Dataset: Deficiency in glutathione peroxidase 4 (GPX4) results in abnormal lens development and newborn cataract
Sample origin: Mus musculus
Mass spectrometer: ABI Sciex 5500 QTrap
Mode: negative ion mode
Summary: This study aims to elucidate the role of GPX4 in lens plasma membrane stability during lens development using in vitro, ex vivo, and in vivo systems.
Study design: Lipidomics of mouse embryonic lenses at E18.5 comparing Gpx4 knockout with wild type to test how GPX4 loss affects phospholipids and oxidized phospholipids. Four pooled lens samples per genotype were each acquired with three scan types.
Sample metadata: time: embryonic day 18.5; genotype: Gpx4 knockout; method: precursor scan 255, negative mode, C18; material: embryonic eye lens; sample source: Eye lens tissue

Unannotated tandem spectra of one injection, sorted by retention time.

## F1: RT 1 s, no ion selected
m/z:
423.50; 322.00; 533.00; 358.88; 338.50
Int.:
999; 749; 500; 375; 250

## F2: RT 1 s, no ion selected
m/z:
386.64; 378.80; 580.50; 315.00; 401.00; 511.71
Int.:
999; 799; 799; 749; 649; 300

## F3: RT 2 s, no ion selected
m/z:
316.00; 358.32; 380.00; 342.11; 717.80; 491.50
Int.:
999; 733; 666; 466; 266; 133

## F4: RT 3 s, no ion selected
m/z:
509.00; 403.50; 576.25; 465.40; 314.67; 358.80; 380.00; 335.29
Int.:
999; 538; 205; 154; 128; 102; 102; 77

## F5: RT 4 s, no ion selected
m/z:
359.33; 405.00; 557.75; 417.40; 321.57; 525.50
Int.:
999; 999; 833; 666; 555; 444

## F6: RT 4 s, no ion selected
m/z:
338.50; 358.43; 690.86; 320.22; 387.64; 427.64
Int.:
999; 408; 245; 143; 102; 102

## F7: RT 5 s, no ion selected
m/z:
645.50; 446.71; 314.93; 339.25; 355.25; 371.00; 319.25; 380.00; 324.80
Int.:
999; 721; 555; 555; 555; 500; 444; 444; 222

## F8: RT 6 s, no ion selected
m/z:
359.25; 714.00; 567.80; 422.88; 404.00; 445.29; 454.71
Int.:
999; 500; 333; 250; 166; 125; 125

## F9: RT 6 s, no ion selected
m/z:
370.23; 404.85; 416.50; 563.00; 340.17; 533.00; 387.24; 322.00; 778.50
Int.:
999; 590; 545; 545; 409; 409; 318; 182; 91

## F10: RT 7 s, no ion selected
m/z:
404.33; 303.83; 418.80; 313.29; 463.50; 318.50
Int.:
999; 642; 571; 428; 285; 143

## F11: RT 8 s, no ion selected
m/z:
379.18; 304.56; 419.18; 432.00; 498.71
Int.:
999; 580; 322; 290; 97

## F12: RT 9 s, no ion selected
m/z:
379.00; 359.09; 370.00; 424.60; 303.25; 390.12
Int.:
999; 962; 555; 444; 296; 222

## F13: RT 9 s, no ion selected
m/z:
431.00; 358.71; 323.40; 339.60; 405.40; 499.64
Int.:
999; 666; 259; 222; 222; 185

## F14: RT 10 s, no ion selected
m/z:
486.12; 428.67; 320.86; 387.00; 405.83; 433.40; 359.15; 340.50
Int.:
999; 888; 666; 666; 555; 333; 278; 222

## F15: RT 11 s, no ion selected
m/z:
358.40; 405.57; 418.36; 438.33; 321.40; 334.56; 423.40; 460.82; 366.75; 338.50
Int.:
999; 592; 555; 518; 444; 444; 444; 370; 296; 222

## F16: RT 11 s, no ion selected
m/z:
342.64; 407.30; 580.82; 398.50
Int.:
999; 881; 587; 176

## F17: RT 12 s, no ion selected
m/z:
429.14; 303.25; 360.00; 322.33; 446.29; 342.50
Int.:
999; 551; 551; 276; 103; 69

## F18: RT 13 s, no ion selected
m/z:
322.46; 388.00; 475.00; 429.00; 445.36; 649.00
Int.:
999; 922; 692; 615; 384; 307

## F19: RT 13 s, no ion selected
m/z:
378.36; 405.00; 335.00; 344.73; 358.91; 314.71; 362.00; 466.00
Int.:
999; 367; 306; 163; 163; 122; 82; 82

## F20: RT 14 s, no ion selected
m/z:
505.00; 304.00; 340.82
Int.:
999; 500; 500

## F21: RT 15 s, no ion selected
m/z:
378.00; 488.88; 302.25; 397.12; 319.57; 359.44; 478.36
Int.:
999; 999; 937; 874; 624; 375; 312

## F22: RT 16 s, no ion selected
m/z:
315.00; 376.44; 420.84; 300.36; 507.73; 390.88; 544.43; 339.00
Int.:
999; 666; 563; 461; 461; 359; 256; 230

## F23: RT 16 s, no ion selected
m/z:
376.00; 428.00; 357.83; 302.42; 587.00; 338.60; 512.50
Int.:
999; 444; 407; 333; 333; 222; 74

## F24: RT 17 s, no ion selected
m/z:
420.00; 319.84; 315.50; 332.17; 399.57; 358.83; 338.64; 373.29
Int.:
999; 899; 500; 500; 500; 450; 250; 150

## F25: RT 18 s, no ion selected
m/z:
359.00; 355.13; 321.25; 366.43; 378.50
Int.:
999; 928; 571; 357; 71

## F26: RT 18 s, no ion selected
m/z:
357.86; 405.33; 441.71; 344.92; 370.00; 467.50; 390.60; 542.12; 324.15; 320.50
Int.:
999; 768; 461; 346; 307; 307; 230; 230; 192; 77

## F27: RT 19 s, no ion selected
m/z:
423.14; 385.31; 464.60; 327.85; 340.36; 484.00; 355.29
Int.:
999; 823; 353; 294; 294; 235; 176

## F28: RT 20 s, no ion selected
m/z:
436.33; 358.67; 321.12; 366.40; 378.00; 386.29
Int.:
999; 571; 428; 428; 285; 214

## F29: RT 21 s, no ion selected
m/z:
359.31; 365.18; 320.00
Int.:
999; 714; 571

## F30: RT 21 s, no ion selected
m/z:
358.24; 322.60; 343.29; 511.50
Int.:
999; 353; 88; 59

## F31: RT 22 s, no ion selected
m/z:
322.62; 386.50; 358.93; 532.07; 661.71; 908.00; 339.25; 411.80; 419.40
Int.:
999; 908; 454; 454; 409; 409; 363; 363; 273

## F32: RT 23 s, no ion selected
m/z:
339.31; 353.73; 406.00; 389.64
Int.:
999; 285; 285; 178

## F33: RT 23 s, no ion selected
m/z:
322.12; 380.18; 513.43; 342.00; 314.55; 402.00; 675.60; 448.00
Int.:
999; 833; 833; 749; 666; 666; 500; 333

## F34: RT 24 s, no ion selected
m/z:
452.60; 322.88; 398.50; 696.86; 304.43; 406.82; 358.29; 462.00
Int.:
999; 424; 363; 363; 303; 303; 272; 121

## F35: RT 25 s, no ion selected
m/z:
341.00; 358.60; 301.82; 750.60; 479.57; 350.75; 444.00; 640.67; 379.15; 315.50
Int.:
999; 999; 932; 799; 666; 533; 533; 533; 333; 133

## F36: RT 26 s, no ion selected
m/z:
358.86; 405.25; 380.43; 531.75; 302.00; 320.15; 352.00
Int.:
999; 695; 434; 348; 261; 217; 174

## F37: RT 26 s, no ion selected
m/z:
465.14; 338.60; 322.69; 403.25; 530.40
Int.:
999; 899; 699; 400; 300

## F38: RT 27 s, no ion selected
m/z:
402.76; 445.00; 320.00; 481.50; 418.50
Int.:
999; 529; 470; 235; 118

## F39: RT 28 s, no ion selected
m/z:
339.62; 360.00; 397.43; 395.00; 319.20
Int.:
999; 516; 387; 258; 129

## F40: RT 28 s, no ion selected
m/z:
359.05; 574.50; 339.14; 378.00; 398.71; 386.64
Int.:
999; 571; 428; 428; 214; 178

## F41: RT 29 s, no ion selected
m/z:
358.92; 377.18; 339.00; 534.50; 343.00; 303.50; 321.80; 492.71; 418.50
Int.:
999; 555; 500; 444; 250; 111; 111; 83; 55

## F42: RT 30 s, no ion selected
m/z:
320.00; 399.38; 749.71; 302.75; 339.40; 363.88; 359.00
Int.:
999; 500; 450; 400; 300; 300; 200

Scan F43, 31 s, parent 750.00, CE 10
m/z:
749.85; 437.93; 729.93; 750.12; 522.75; 601.79; 469.93; 655.99; 529.96; 474.07; 499.92; 538.55; 545.85; 625.90
Int.:
999; 460; 420; 420; 360; 320; 300; 300; 280; 260; 240; 240; 240; 240

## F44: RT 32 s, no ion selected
m/z:
397.50; 386.75; 540.50; 426.00
Int.:
999; 500; 375; 250

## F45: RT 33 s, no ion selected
m/z:
339.56; 422.83; 385.00; 504.75; 554.67; 358.89; 353.00; 320.75; 531.29; 301.15; 380.00; 783.80; 314.71
Int.:
999; 500; 360; 300; 280; 260; 240; 160; 120; 100; 80; 80; 60

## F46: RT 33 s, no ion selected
m/z:
406.40; 358.92; 322.50
Int.:
999; 375; 125

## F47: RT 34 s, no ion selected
m/z:
495.11; 339.00; 388.75; 362.33; 375.50; 334.36; 323.80; 398.20
Int.:
999; 699; 533; 466; 200; 166; 133; 133

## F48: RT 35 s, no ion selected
m/z:
340.33; 358.74; 402.75; 418.20; 445.50; 319.71; 506.71
Int.:
999; 419; 258; 129; 129; 97; 97

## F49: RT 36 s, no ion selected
m/z:
357.83; 319.40; 340.86; 400.00; 511.43; 302.00; 403.50; 532.50
Int.:
999; 548; 387; 387; 322; 258; 161; 129

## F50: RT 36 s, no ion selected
m/z:
364.12; 398.62; 721.00; 386.17; 319.17; 323.50; 358.64; 419.71; 777.71
Int.:
999; 590; 545; 454; 409; 272; 227; 136; 136

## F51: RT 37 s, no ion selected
m/z:
358.22; 554.14; 512.60; 301.40
Int.:
999; 789; 368; 315

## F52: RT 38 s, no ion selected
m/z:
402.83; 656.00; 535.36; 386.00; 319.00; 315.40; 358.64; 517.00
Int.:
999; 954; 908; 590; 454; 272; 227; 182

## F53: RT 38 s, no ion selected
m/z:
377.50; 358.69; 341.25; 403.71
Int.:
999; 874; 500; 187

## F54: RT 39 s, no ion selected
m/z:
320.80; 399.17; 492.17; 488.40; 332.00; 344.00; 324.82; 358.64; 456.60; 531.40; 418.29
Int.:
999; 916; 749; 624; 500; 500; 416; 416; 250; 250; 125

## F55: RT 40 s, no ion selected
m/z:
463.00; 404.69; 472.17; 358.00; 398.00; 303.20; 388.00
Int.:
999; 823; 823; 705; 705; 235; 235

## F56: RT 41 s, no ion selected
m/z:
504.79; 404.86; 491.50; 324.43; 339.10; 398.00; 426.12; 386.20; 531.80; 478.29
Int.:
999; 666; 666; 555; 500; 444; 333; 222; 222; 166

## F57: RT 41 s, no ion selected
m/z:
322.86; 302.43; 358.83; 328.00; 364.00; 378.50; 401.50
Int.:
999; 833; 749; 666; 333; 166; 166

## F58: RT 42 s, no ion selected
m/z:
339.09; 320.75; 777.80
Int.:
999; 444; 222

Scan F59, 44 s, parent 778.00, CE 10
m/z:
677.92; 461.94; 511.85; 777.97; 573.89; 391.92; 520.95; 403.83; 470.04; 657.86; 458.94; 733.99; 737.91; 300.04
Int.:
999; 962; 888; 851; 814; 777; 666; 555; 555; 555; 518; 518; 518; 444

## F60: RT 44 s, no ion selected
m/z:
337.11; 459.00; 359.10; 379.00; 323.00; 956.75; 319.40; 341.50; 508.80; 577.00
Int.:
999; 699; 533; 400; 266; 266; 200; 166; 133; 133

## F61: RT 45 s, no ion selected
m/z:
340.00; 459.29; 358.40; 403.64; 520.64; 472.80
Int.:
999; 749; 583; 416; 416; 333

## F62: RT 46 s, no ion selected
m/z:
339.40; 357.55; 418.00; 426.76; 411.36; 366.50
Int.:
999; 666; 666; 583; 416; 166

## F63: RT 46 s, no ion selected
m/z:
340.50; 355.00; 756.00; 428.00; 358.80; 320.12; 470.00
Int.:
999; 624; 624; 375; 333; 250; 166

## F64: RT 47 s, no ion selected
m/z:
386.25; 314.56; 403.71; 358.83; 301.11; 326.60; 417.29
Int.:
999; 382; 353; 264; 206; 176; 88

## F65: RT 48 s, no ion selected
m/z:
322.92; 387.00; 492.00; 339.06; 358.60; 884.40; 378.00
Int.:
999; 552; 473; 421; 184; 184; 105

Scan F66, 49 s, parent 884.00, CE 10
m/z:
515.95; 461.95; 430.90; 436.95; 679.89; 464.01; 523.01; 659.90; 579.90; 743.80; 883.79; 488.10; 572.50; 644.01
Int.:
999; 672; 482; 413; 413; 379; 379; 362; 327; 293; 276; 258; 258; 258

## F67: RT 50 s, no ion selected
m/z:
359.10; 396.00; 428.00; 316.00; 323.20; 700.50
Int.:
999; 695; 348; 174; 174; 174

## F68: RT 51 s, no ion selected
m/z:
358.71; 374.00; 341.14; 302.00; 397.78; 426.60; 491.40; 442.50
Int.:
999; 999; 809; 761; 333; 285; 285; 95

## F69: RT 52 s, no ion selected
m/z:
398.36; 404.00; 319.40; 433.29
Int.:
999; 450; 300; 150

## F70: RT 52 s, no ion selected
m/z:
379.40; 323.50; 302.91; 461.50; 358.29; 453.00; 341.78; 553.50
Int.:
999; 874; 749; 666; 375; 375; 291; 166

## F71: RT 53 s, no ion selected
m/z:
359.00; 323.40; 304.46; 405.25
Int.:
999; 416; 361; 222

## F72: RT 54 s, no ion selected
m/z:
397.32; 359.00; 314.80; 419.25; 386.89; 321.71
Int.:
999; 631; 421; 421; 368; 158

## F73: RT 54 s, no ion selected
m/z:
318.93; 400.00; 359.15; 336.90; 530.60; 404.36; 590.71
Int.:
999; 963; 642; 571; 535; 178; 107

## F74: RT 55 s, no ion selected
m/z:
318.25; 358.91; 391.18; 462.00; 340.40; 380.60; 446.36; 407.50
Int.:
999; 571; 357; 357; 285; 214; 178; 71

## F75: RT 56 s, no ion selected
m/z:
378.45; 490.38; 398.86; 511.17; 354.00; 419.20
Int.:
999; 655; 413; 310; 276; 276

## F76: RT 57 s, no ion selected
m/z:
421.23; 357.50; 474.90; 363.00; 404.43; 338.08; 532.36; 314.00
Int.:
999; 717; 348; 261; 217; 195; 109; 87

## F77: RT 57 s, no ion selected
m/z:
448.60; 326.60; 380.75; 400.60; 427.64; 320.50; 475.29
Int.:
999; 666; 444; 333; 278; 222; 166

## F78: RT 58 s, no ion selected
m/z:
321.50; 400.83; 358.50; 472.00; 362.00; 314.20
Int.:
999; 960; 615; 346; 308; 154

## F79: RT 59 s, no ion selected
m/z:
404.54; 391.47; 320.64; 417.12; 358.58
Int.:
999; 438; 245; 143; 92

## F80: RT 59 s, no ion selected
m/z:
318.85; 447.00; 530.86; 464.60; 484.80; 602.00; 363.50
Int.:
999; 656; 531; 187; 125; 125; 62

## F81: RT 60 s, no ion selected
m/z:
357.33; 319.42; 427.60; 422.00; 367.00; 410.60; 702.50; 303.29
Int.:
999; 586; 517; 413; 310; 207; 207; 103

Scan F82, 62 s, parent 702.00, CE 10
m/z:
701.88; 681.94; 497.95; 453.88; 345.10; 597.98; 517.89; 561.90; 432.88; 457.91; 346.10; 367.95; 463.95; 496.00
Int.:
999; 415; 368; 358; 302; 283; 273; 273; 254; 254; 245; 198; 198; 189

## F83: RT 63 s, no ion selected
m/z:
302.86; 358.95; 314.62; 608.47; 397.75; 374.43; 531.50; 543.50
Int.:
999; 924; 575; 549; 300; 250; 150; 50

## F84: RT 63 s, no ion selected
m/z:
358.96; 323.00; 422.64
Int.:
999; 164; 68

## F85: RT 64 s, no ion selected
m/z:
358.60; 322.00; 429.00; 387.67; 408.60; 342.00
Int.:
999; 390; 366; 341; 146; 97

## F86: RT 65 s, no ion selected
m/z:
336.50; 359.40; 378.20; 462.80; 533.00; 302.71; 385.71; 341.50
Int.:
999; 500; 333; 333; 333; 250; 250; 166

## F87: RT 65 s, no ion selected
m/z:
383.88; 374.17; 322.89; 338.93; 388.60; 520.00; 366.50
Int.:
999; 825; 565; 434; 261; 174; 87

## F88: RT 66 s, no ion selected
m/z:
359.10; 593.00; 336.50; 382.60; 324.43; 321.12; 354.00; 366.71
Int.:
999; 912; 782; 782; 434; 261; 174; 130

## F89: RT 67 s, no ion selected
m/z:
358.88; 493.18; 429.31; 382.00; 303.82; 405.40; 314.80; 553.71
Int.:
999; 524; 350; 300; 250; 150; 100; 75

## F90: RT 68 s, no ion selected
m/z:
320.12; 400.00; 359.04; 437.00; 326.00; 301.40
Int.:
999; 999; 949; 450; 400; 300

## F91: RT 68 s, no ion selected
m/z:
339.07; 646.00; 318.50; 532.50; 596.00; 398.12; 380.00; 419.75; 427.29
Int.:
999; 999; 818; 818; 818; 636; 454; 318; 136
